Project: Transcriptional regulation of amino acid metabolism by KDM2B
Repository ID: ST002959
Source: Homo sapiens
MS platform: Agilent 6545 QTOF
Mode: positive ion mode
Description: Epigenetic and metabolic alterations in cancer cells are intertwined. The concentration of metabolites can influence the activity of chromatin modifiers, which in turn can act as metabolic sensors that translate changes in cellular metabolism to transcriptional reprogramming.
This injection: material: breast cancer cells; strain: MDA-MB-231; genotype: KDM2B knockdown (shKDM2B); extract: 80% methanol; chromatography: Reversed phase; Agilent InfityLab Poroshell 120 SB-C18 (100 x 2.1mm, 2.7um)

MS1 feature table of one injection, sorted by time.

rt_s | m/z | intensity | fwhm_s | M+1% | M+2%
147 | 120.981 | 4.5e5 | 92 | - | -
147 | 523.997 | 3.0e5 | 70 | - | -
147 | 159.969 | 2.1e5 | 147 | - | -
147 | 162.968 | 2.0e5 | 29 | - | -
148 | 219.133 | 3.1e5 | 4 | - | -
148 | 90.948 | 2.3e5 | 25 | - | -
148 | 104.107 | 4.2e5 | 34 | - | -
148 | 258.108 | 1.7e5 | 4 | - | -
149 | 260.160 | 1.0e6 | 3 | 11 | -
149 | 177.956 | 5.2e5 | 106 | - | -
149 | 237.086 | 1.9e5 | 4 | - | -
150 | 322.106 | 9.1e5 | 6 | - | -
150 | 191.146 | 2.4e5 | 41 | - | -
150 | 323.090 | 2.4e5 | 5 | - | -
150 | 177.159 | 2.0e5 | 7 | - | -
150 | 148.975 | 1.8e5 | 5 | - | -
151 | 232.026 | 4.3e5 | 6 | - | -
151 | 362.113 | 3.2e5 | 5 | - | -
151 | 216.054 | 2.5e5 | 7 | - | -
151 | 277.024 | 2.4e5 | 8 | - | -
151 | 447.201 | 2.1e5 | 4 | 42 | -
151 | 483.178 | 1.7e5 | 3 | - | -
152 | 311.123 | 7.6e5 | 5 | 19 | -
152 | 115.075 | 5.0e5 | 7 | - | -
152 | 180.102 | 4.4e5 | 7 | - | -
152 | 285.177 | 4.4e5 | 4 | - | -
152 | 184.073 | 2.4e5 | 17 | - | -
152 | 294.111 | 1.9e5 | 3 | - | -
152 | 432.238 | 1.8e5 | 4 | - | -
152 | 235.169 | 1.7e5 | 84 | - | -
152 | 249.029 | 1.6e5 | 6 | - | -
153 | 176.037 | 3.5e5 | 3 | - | -
153 | 255.097 | 2.0e5 | 3 | - | -
154 | 237.090 | 3.5e5 | 4 | - | -
154 | 129.091 | 1.6e5 | 59 | - | -
155 | 220.081 | 4.2e5 | 6 | - | -
155 | 278.124 | 3.0e5 | 4 | - | -
155 | 90.948 | 2.5e5 | 34 | - | -
155 | 102.128 | 9.1e5 | 8 | - | -
156 | 362.155 | 1.9e5 | 4 | 18 | -
156 | 297.057 | 1.6e5 | 6 | - | -
157 | 149.961 | 8.2e5 | 95 | - | -
157 | 192.086 | 4.8e5 | 6 | - | -
157 | 167.971 | 4.3e5 | 101 | - | -
157 | 84.960 | 3.0e5 | 429 | - | -
158 | 281.079 | 2.2e5 | 6 | - | -
159 | 371.604 | 5.4e5 | 6 | 23 | -
159 | 180.086 | 2.0e5 | 25 | - | -
159 | 455.089 | 1.7e5 | 8 | - | -
160 | 253.118 | 4.4e5 | 5 | - | -
160 | 289.048 | 1.7e5 | 7 | - | -
160 | 210.196 | 1.9e5 | 8 | - | -
160 | 221.095 | 1.8e5 | 4 | - | -
161 | 314.091 | 2.4e5 | 6 | - | -
161 | 113.034 | 2.0e5 | 7 | - | -
161 | 234.026 | 1.6e5 | 8 | - | -
162 | 136.952 | 2.6e5 | 5 | - | -
162 | 347.149 | 2.5e5 | 3 | - | -
162 | 639.098 | 2.5e5 | 6 | - | -
162 | 447.200 | 2.4e5 | 4 | 36 | -
162 | 435.208 | 2.0e5 | 5 | - | -
162 | 363.121 | 1.9e5 | 4 | - | -
162 | 432.238 | 1.8e5 | 6 | - | -
162 | 285.177 | 3.0e5 | 5 | - | -
162 | 294.100 | 1.9e5 | 4 | - | -
162 | 249.029 | 1.7e5 | 6 | - | -
163 | 263.045 | 8.5e5 | 7 | - | -
163 | 362.113 | 4.3e5 | 5 | - | -
163 | 277.024 | 3.2e5 | 7 | - | -
163 | 364.116 | 3.2e5 | 5 | 30 | -
163 | 216.054 | 2.5e5 | 8 | - | -
163 | 267.100 | 2.1e5 | 5 | - | -
163 | 177.159 | 2.1e5 | 8 | - | -
163 | 239.102 | 2.0e5 | 4 | - | -
163 | 578.295 | 1.9e5 | 4 | - | -
163 | 95.086 | 1.6e5 | 72 | - | -
164 | 136.062 | 4.8e5 | 127 | - | -
164 | 232.026 | 4.4e5 | 8 | - | -
164 | 162.968 | 2.1e5 | 26 | - | -
166 | 402.093 | 2.0e5 | 4 | 16 | -
169 | 102.970 | 5.3e5 | 130 | - | -
169 | 295.095 | 7.7e5 | 3 | - | -
170 | 223.979 | 7.0e5 | 6 | - | -
170 | 107.052 | 5.5e5 | 7 | - | -
170 | 288.064 | 2.0e5 | 5 | - | -
170 | 237.995 | 1.7e5 | 6 | - | -
171 | 136.989 | 3.1e5 | 7 | - | -
173 | 362.085 | 3.3e5 | 4 | 11 | -
174 | 150.969 | 9.8e5 | 128 | - | -
175 | 191.138 | 4.6e5 | 4 | - | -
176 | 152.056 | 9.0e5 | 5 | - | -
176 | 559.151 | 2.7e5 | 4 | 28 | -
176 | 552.178 | 1.9e5 | 4 | 22 | -
177 | 291.069 | 1.2e6 | 6 | 11 | -
177 | 537.167 | 9.3e5 | 4 | 25 | 3
177 | 160.075 | 6.7e5 | 4 | - | -
177 | 177.102 | 4.4e5 | 4 | - | -
177 | 90.092 | 3.3e5 | 10 | - | -
177 | 193.987 | 2.6e5 | 57 | - | -
177 | 400.030 | 2.1e5 | 4 | 13 | -
177 | 445.182 | 1.9e5 | 3 | 20 | -
178 | 666.130 | 2.0e5 | 5 | 23 | -
178 | 340.141 | 2.0e5 | 6 | 14 | -
178 | 191.146 | 1.9e5 | 59 | - | -
179 | 191.971 | 2.4e5 | 182 | - | -
179 | 203.139 | 1.3e6 | 5 | - | -
179 | 221.092 | 6.0e5 | 5 | 14 | -
179 | 474.563 | 2.5e5 | 4 | 77 | -
179 | 131.070 | 1.6e5 | 4 | - | -
180 | 276.144 | 6.6e5 | 17 | 12 | -
180 | 249.053 | 4.8e5 | 5 | 9 | -
180 | 161.981 | 2.5e5 | 49 | - | -
181 | 417.244 | 1.8e5 | 4 | 15 | -
182 | 209.126 | 4.4e5 | 4 | 19 | -
183 | 337.080 | 6.1e5 | 5 | 10 | 5
183 | 307.082 | 2.9e5 | 6 | - | -
183 | 251.069 | 1.8e5 | 5 | - | -
184 | 330.059 | 2.2e5 | 4 | - | -
186 | 221.149 | 1.6e5 | 4 | - | -
187 | 162.058 | 4.7e5 | 7 | - | -
187 | 91.039 | 2.0e5 | 52 | - | -
187 | 362.101 | 2.2e5 | 4 | 16 | -
188 | 239.106 | 3.3e5 | 5 | 12 | -
188 | 216.029 | 2.7e5 | 5 | - | -
189 | 189.123 | 4.0e5 | 5 | - | -
189 | 124.039 | 1.6e5 | 224 | - | -
190 | 247.128 | 1.9e5 | 4 | - | -
192 | 269.113 | 4.1e5 | 4 | - | -
192 | 152.070 | 2.8e5 | 48 | - | -
193 | 164.091 | 1.7e5 | 7 | - | -
195 | 244.644 | 4.3e5 | 7 | 20 | -
195 | 101.060 | 2.9e5 | 263 | - | -
195 | 372.652 | 1.6e5 | 4 | - | -
195 | 104.963 | 6.3e5 | 192 | - | -
195 | 270.144 | 3.2e5 | 19 | 12 | -
195 | 193.987 | 2.4e5 | 29 | - | -
195 | 209.982 | 2.1e5 | 172 | - | -
195 | 328.149 | 2.1e5 | 22 | - | -
196 | 296.124 | 2.4e5 | 4 | 15 | -
197 | 469.106 | 2.6e5 | 4 | 17 | 7
198 | 144.065 | 5.1e5 | 7 | - | -
198 | 253.117 | 4.6e5 | 4 | 17 | -
198 | 294.197 | 1.7e5 | 4 | 28 | -
199 | 218.102 | 2.0e5 | 4 | - | -
200 | 499.115 | 5.4e5 | 4 | 22 | 9
200 | 200.091 | 2.6e5 | 4 | - | -
200 | 263.160 | 2.3e5 | 4 | - | -
203 | 189.123 | 1.1e6 | 4 | 8 | -
203 | 388.176 | 2.1e5 | 4 | 29 | -
203 | 350.101 | 7.0e5 | 4 | 13 | 4
204 | 151.096 | 1.3e6 | 4 | - | -
204 | 168.123 | 6.8e5 | 4 | - | -
204 | 194.117 | 5.8e5 | 31 | - | -
204 | 196.154 | 5.7e5 | 4 | - | -
204 | 161.981 | 2.9e5 | 20 | - | -
205 | 310.139 | 1.2e6 | 4 | 14 | 2
205 | 187.008 | 3.3e5 | 225 | - | -
205 | 85.065 | 2.3e5 | 4 | - | -
205 | 215.048 | 2.4e5 | 4 | - | -
206 | 362.155 | 1.6e5 | 4 | 13 | -
208 | 308.073 | 1.8e5 | 4 | 13 | -
208 | 297.107 | 8.5e5 | 4 | 13 | 2
208 | 253.117 | 6.5e5 | 4 | 15 | -
209 | 287.075 | 2.4e5 | 4 | 30 | -
210 | 283.128 | 2.0e5 | 4 | - | -
212 | 180.069 | 1.5e6 | 4 | - | -
212 | 314.090 | 6.2e5 | 4 | 29 | -
213 | 217.154 | 6.2e5 | 4 | - | -
213 | 318.165 | 6.2e5 | 4 | 15 | -
214 | 209.092 | 1.2e6 | 4 | 10 | -
214 | 311.123 | 7.9e5 | 4 | 16 | -
215 | 205.016 | 2.5e5 | 4 | - | -
215 | 236.034 | 2.3e5 | 5 | - | -
215 | 189.043 | 1.7e5 | 4 | - | -
215 | 192.120 | 1.7e5 | 4 | - | -
215 | 252.161 | 1.7e5 | 5 | - | -
216 | 323.068 | 2.9e5 | 4 | 28 | -
218 | 128.107 | 3.4e5 | 28 | - | -
219 | 294.144 | 9.7e5 | 4 | 15 | -
219 | 372.211 | 6.2e5 | 4 | 37 | -
219 | 322.186 | 4.6e5 | 4 | 16 | -
219 | 285.090 | 3.4e5 | 4 | 17 | -
220 | 235.110 | 3.1e5 | 3 | - | -
221 | 160.076 | 1.2e6 | 4 | - | -
221 | 122.096 | 1.0e6 | 88 | - | -
221 | 401.213 | 2.1e5 | 4 | 20 | -
222 | 362.155 | 3.6e5 | 4 | 17 | -
223 | 267.134 | 7.3e5 | 4 | - | -
224 | 281.113 | 1.3e6 | 4 | 13 | -
224 | 295.095 | 8.7e5 | 4 | 10 | 4
225 | 185.974 | 1.9e5 | 44 | - | -
226 | 194.048 | 1.1e6 | 4 | - | -
226 | 166.984 | 2.8e5 | 59 | - | -
226 | 440.166 | 1.6e5 | 4 | 23 | -
227 | 260.160 | 1.2e6 | 4 | 10 | -
227 | 359.240 | 1.9e5 | 4 | 15 | -
227 | 378.133 | 1.9e5 | 4 | 14 | -
227 | 298.114 | 1.6e5 | 4 | - | -
227 | 267.097 | 1.2e6 | 4 | - | -
229 | 90.092 | 3.3e5 | 65 | - | -
229 | 380.111 | 1.8e5 | 4 | 14 | -
231 | 468.699 | 2.5e5 | 4 | 47 | -
231 | 306.798 | 2.2e5 | 4 | 49 | -
231 | 193.987 | 2.0e5 | 11 | - | -
231 | 459.693 | 1.9e5 | 4 | 50 | -
231 | 312.802 | 1.9e5 | 4 | 49 | -
232 | 181.987 | 1.5e6 | 224 | - | -
233 | 594.261 | 2.5e5 | 4 | 85 | -
233 | 289.048 | 2.1e5 | 4 | 11 | -
233 | 304.149 | 2.0e5 | 4 | 12 | -
235 | 235.110 | 5.5e5 | 4 | 16 | -
235 | 248.149 | 1.9e5 | 4 | - | -
235 | 376.171 | 2.0e5 | 4 | - | -
235 | 209.117 | 1.6e5 | 3 | - | -
236 | 144.065 | 1.5e6 | 5 | - | -
237 | 247.633 | 7.8e5 | 4 | 30 | -
237 | 219.133 | 3.6e5 | 3 | - | -
237 | 311.008 | 3.2e5 | 5 | - | -
237 | 148.075 | 2.4e5 | 5 | - | -
237 | 353.146 | 1.8e5 | 4 | - | -
237 | 306.080 | 1.7e5 | 4 | - | -
238 | 91.055 | 1.2e6 | 5 | - | -
238 | 94.042 | 1.1e6 | 5 | - | -
238 | 266.010 | 6.7e5 | 5 | 19 | -
238 | 93.070 | 5.4e5 | 5 | - | -
238 | 109.065 | 5.2e5 | 5 | - | -
238 | 119.085 | 4.5e5 | 544 | - | -
238 | 211.144 | 4.4e5 | 7 | - | -
238 | 430.081 | 4.2e5 | 5 | 41 | -
238 | 494.260 | 3.2e5 | 4 | - | -
238 | 714.234 | 3.1e5 | 3 | 33 | -
238 | 549.155 | 3.0e5 | 3 | 55 | -
238 | 143.070 | 2.4e5 | 9 | - | -
238 | 105.070 | 2.2e5 | 5 | - | -
238 | 534.189 | 1.7e5 | 4 | - | -
238 | 415.117 | 1.6e5 | 3 | - | -
238 | 235.169 | 1.6e5 | 32 | - | -
239 | 297.029 | 1.2e6 | 5 | 16 | -
239 | 237.086 | 9.0e5 | 4 | 18 | -
239 | 250.038 | 6.6e5 | 5 | - | -
239 | 288.195 | 3.6e5 | 269 | - | -
239 | 125.060 | 2.6e5 | 4 | - | -
239 | 293.116 | 2.2e5 | 4 | - | -
239 | 138.091 | 1.9e5 | 5 | - | -
239 | 385.083 | 1.7e5 | 3 | - | -
240 | 271.074 | 1.7e5 | 8 | - | -
241 | 442.708 | 1.9e5 | 4 | 47 | -
241 | 212.115 | 1.7e5 | 3 | - | -
242 | 332.180 | 2.6e5 | 3 | 15 | -
242 | 246.144 | 2.2e5 | 4 | 17 | -
243 | 243.097 | 1.6e5 | 4 | - | -
245 | 211.107 | 4.6e5 | 5 | 11 | -
245 | 203.139 | 1.7e5 | 4 | - | -
246 | 260.160 | 3.0e5 | 4 | - | -
247 | 232.154 | 1.2e6 | 4 | 9 | -
247 | 265.121 | 1.2e6 | 4 | 9 | 4
247 | 194.117 | 5.0e5 | 51 | - | -
247 | 221.092 | 2.9e5 | 9 | - | -
247 | 102.970 | 2.9e5 | 66 | - | -
247 | 120.981 | 2.1e5 | 28 | - | -
248 | 206.102 | 3.5e5 | 5 | 7 | -
248 | 234.133 | 2.7e5 | 7 | - | -
248 | 376.170 | 2.6e5 | 4 | - | -
248 | 433.330 | 2.2e5 | 358 | - | -
249 | 263.096 | 1.1e6 | 4 | 13 | -
249 | 564.347 | 1.0e6 | 5 | 57 | -
249 | 472.239 | 1.7e5 | 4 | 26 | -
251 | 295.181 | 5.8e5 | 3 | 28 | -
251 | 134.996 | 7.9e5 | 306 | - | -
251 | 310.127 | 3.9e5 | 8 | - | -
251 | 326.083 | 2.1e5 | 4 | - | -
251 | 332.180 | 1.9e5 | 4 | 18 | 14
254 | 295.128 | 9.9e5 | 4 | 16 | -
254 | 311.123 | 5.1e5 | 4 | 16 | -
255 | 192.086 | 2.2e5 | 6 | - | -
256 | 281.148 | 1.3e6 | 4 | 16 | -
256 | 227.102 | 2.6e5 | 4 | - | -
257 | 261.144 | 4.1e5 | 5 | - | -
257 | 251.077 | 3.3e5 | 4 | - | -
258 | 247.128 | 9.9e5 | 4 | - | -
258 | 439.181 | 8.7e5 | 4 | 22 | -
258 | 333.192 | 4.1e5 | 4 | 19 | -
258 | 160.096 | 2.9e5 | 4 | - | -
259 | 436.716 | 4.7e5 | 4 | 43 | -
262 | 340.130 | 2.1e5 | 4 | 34 | -
263 | 331.125 | 2.4e5 | 4 | 28 | -
264 | 449.223 | 1.6e5 | 4 | 21 | -
265 | 483.120 | 2.8e5 | 4 | 18 | 7
265 | 318.165 | 1.6e5 | 4 | 15 | -
266 | 434.122 | 4.3e5 | 4 | 17 | 4
267 | 352.694 | 1.3e6 | 4 | 33 | -
267 | 254.068 | 2.5e5 | 4 | - | -
267 | 89.079 | 2.6e5 | 412 | - | -
267 | 158.096 | 2.0e5 | 72 | - | -
269 | 223.107 | 6.2e5 | 4 | - | -
269 | 310.088 | 3.4e5 | 4 | - | -
271 | 422.248 | 2.4e5 | 4 | - | -
272 | 319.034 | 1.4e6 | 5 | - | -
272 | 461.209 | 7.0e5 | 4 | 27 | -
272 | 184.097 | 6.2e5 | 4 | - | -
272 | 245.117 | 5.2e5 | 5 | - | -
272 | 320.043 | 4.2e5 | 4 | 13 | 45
272 | 90.055 | 4.0e5 | 4 | - | -
272 | 492.139 | 3.9e5 | 4 | 40 | -
272 | 307.186 | 3.3e5 | 5 | - | -
272 | 304.069 | 2.4e5 | 5 | - | -
272 | 309.005 | 2.1e5 | 5 | - | -
272 | 518.269 | 2.1e5 | 3 | - | -
272 | 305.055 | 2.1e5 | 4 | - | -
272 | 258.074 | 1.8e5 | 5 | - | -
272 | 98.023 | 1.6e5 | 3 | - | -
272 | 290.175 | 8.6e5 | 6 | - | -
272 | 117.102 | 5.2e5 | 208 | - | -
272 | 807.361 | 1.8e5 | 3 | - | -
273 | 176.093 | 1.6e5 | 46 | - | -
274 | 189.123 | 1.5e6 | 4 | 8 | -
274 | 346.160 | 1.7e5 | 4 | 20 | -
274 | 235.168 | 1.6e5 | 18 | - | -
275 | 254.159 | 1.6e5 | 5 | - | -
276 | 209.102 | 1.6e5 | 4 | - | -
276 | 273.638 | 2.6e5 | 4 | - | -
278 | 302.195 | 5.4e5 | 4 | 15 | -
279 | 240.180 | 5.9e5 | 4 | - | -
279 | 212.149 | 5.1e5 | 4 | - | -
279 | 449.223 | 2.1e5 | 4 | 17 | -
280 | 152.128 | 1.3e6 | 4 | - | -
280 | 180.159 | 7.8e5 | 4 | - | -
280 | 135.101 | 7.4e5 | 3 | - | -
280 | 224.166 | 2.1e5 | 3 | - | -
281 | 426.478 | 2.3e5 | 5 | 49 | -
281 | 568.303 | 1.9e5 | 6 | 87 | -
281 | 201.147 | 1.9e5 | 4 | 21 | -
281 | 426.729 | 1.9e5 | 6 | - | -
283 | 382.196 | 8.2e5 | 4 | 18 | 3
284 | 161.981 | 3.7e5 | 314 | - | -
284 | 194.007 | 2.5e5 | 54 | - | -
284 | 111.044 | 1.7e5 | 11 | - | -
285 | 295.078 | 3.2e5 | 4 | 9 | -
287 | 483.120 | 2.1e5 | 4 | 23 | 7
287 | 332.181 | 2.5e5 | 4 | 13 | -
287 | 274.175 | 2.3e5 | 4 | 11 | -
288 | 146.117 | 9.5e5 | 5 | - | -
289 | 231.170 | 4.3e5 | 4 | - | -
289 | 417.216 | 1.7e5 | 4 | 47 | -
289 | 239.106 | 3.3e5 | 4 | 10 | -
289 | 290.170 | 2.4e5 | 4 | - | -
289 | 208.063 | 2.4e5 | 5 | - | -
292 | 206.102 | 6.1e5 | 4 | 9 | -
292 | 203.139 | 2.1e5 | 4 | - | -
293 | 194.117 | 4.5e5 | 106 | - | -
293 | 496.726 | 1.9e5 | 5 | 62 | -
294 | 412.710 | 7.6e5 | 4 | 40 | -
294 | 323.090 | 1.8e5 | 4 | - | -
295 | 146.081 | 1.9e5 | 8 | - | -
298 | 252.636 | 7.9e5 | 4 | 5 | -
298 | 504.265 | 4.3e5 | 4 | 26 | 5
299 | 234.133 | 2.8e5 | 22 | - | -
300 | 387.271 | 2.9e5 | 4 | 19 | -
300 | 180.159 | 1.4e6 | 5 | 10 | -
300 | 260.160 | 1.1e6 | 4 | 14 | -
300 | 224.166 | 3.0e5 | 4 | - | -
300 | 111.044 | 1.8e5 | 19 | - | -
302 | 245.058 | 3.8e5 | 4 | - | -
302 | 290.116 | 2.2e5 | 4 | 10 | -
303 | 146.117 | 3.3e5 | 4 | - | -
303 | 302.176 | 2.0e5 | 4 | 25 | -
305 | 243.182 | 3.2e5 | 5 | 34 | -
305 | 197.128 | 2.6e5 | 4 | - | -
305 | 423.186 | 1.9e5 | 4 | 20 | -
305 | 205.003 | 1.9e5 | 87 | - | -
305 | 202.086 | 1.8e5 | 4 | - | -
305 | 247.128 | 1.6e5 | 4 | - | -
305 | 300.851 | 5.7e5 | 5 | 43 | -
305 | 450.773 | 2.0e5 | 5 | 64 | -
307 | 367.149 | 9.2e5 | 6 | 19 | 3
307 | 113.060 | 4.6e5 | 8 | - | -
307 | 294.173 | 8.5e5 | 2 | 27 | -
310 | 129.055 | 1.6e5 | 30 | - | -
310 | 165.112 | 2.6e5 | 4 | - | -
310 | 204.123 | 2.3e5 | 33 | - | -
310 | 366.164 | 1.6e5 | 4 | - | -
311 | 294.144 | 1.5e6 | 4 | 16 | -
311 | 118.065 | 1.1e6 | 3 | - | -
311 | 144.081 | 9.4e5 | 5 | - | -
311 | 304.014 | 7.2e5 | 5 | - | -
311 | 289.049 | 5.2e5 | 5 | - | -
311 | 336.040 | 2.1e5 | 3 | 16 | -
311 | 221.092 | 2.0e5 | 5 | - | -
312 | 227.079 | 1.1e6 | 5 | 11 | -
312 | 305.021 | 4.3e5 | 5 | 12 | 47
312 | 158.084 | 4.0e5 | 5 | - | -
312 | 250.154 | 3.4e5 | 4 | - | -
312 | 203.081 | 2.5e5 | 4 | - | -
312 | 160.075 | 2.2e5 | 3 | - | -
312 | 143.072 | 2.0e5 | 4 | - | -
312 | 237.087 | 1.8e5 | 4 | - | -
312 | 142.065 | 1.6e5 | 3 | - | -
312 | 200.091 | 2.1e5 | 5 | - | -
313 | 295.165 | 5.7e5 | 4 | 21 | -
313 | 223.107 | 3.6e5 | 4 | - | -
